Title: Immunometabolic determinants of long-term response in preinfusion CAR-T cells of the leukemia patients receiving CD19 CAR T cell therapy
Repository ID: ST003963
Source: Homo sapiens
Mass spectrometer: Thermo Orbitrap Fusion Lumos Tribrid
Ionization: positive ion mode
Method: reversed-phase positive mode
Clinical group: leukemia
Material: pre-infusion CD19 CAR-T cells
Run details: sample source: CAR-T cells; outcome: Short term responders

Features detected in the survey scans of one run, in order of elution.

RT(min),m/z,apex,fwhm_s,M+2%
8.82,163.098,5.6e5,2,-
8.82,235.169,4.9e5,4,-
8.82,829.744,4.8e5,11,-
8.82,449.327,3.8e5,4,-
8.82,155.129,3.8e5,10,-
8.82,151.098,3.7e5,5,-
8.82,818.591,3.4e5,8,-
8.82,525.180,2.9e5,3,-
8.82,606.554,2.6e5,12,-
8.82,165.113,2.6e5,4,-
8.82,367.246,2.1e5,3,-
8.82,797.625,2.0e5,6,-
8.82,152.118,1.9e5,6,-
8.83,111.092,1.5e6,7,-
8.83,153.113,7.8e5,5,-
8.83,112.087,5.3e5,13,-
8.83,114.102,2.0e5,5,-
8.83,142.097,1.7e5,21,-
8.84,122.096,1.5e6,3,-
8.84,204.138,1.1e6,3,-
8.84,111.020,9.1e5,11,-
8.84,544.340,2.9e5,5,-
8.84,826.722,2.3e5,7,-
8.84,427.314,2.1e5,3,-
8.85,701.560,1.5e6,29,-
8.85,815.699,1.3e6,30,17
8.85,707.542,8.4e5,24,-
8.85,774.601,7.0e5,38,-
8.85,827.730,6.3e5,25,-
8.85,792.569,5.2e5,3,-
8.85,757.556,5.2e5,24,-
8.85,799.567,3.0e5,8,-
8.85,790.623,2.6e5,23,-
8.85,720.590,2.0e5,25,-
8.85,721.557,2.0e5,16,-
8.85,640.650,1.7e5,8,-
8.86,118.086,1.3e6,3,-
8.86,748.543,2.7e5,5,-
8.86,223.188,2.1e5,17,-
8.86,244.198,2.5e5,25,-
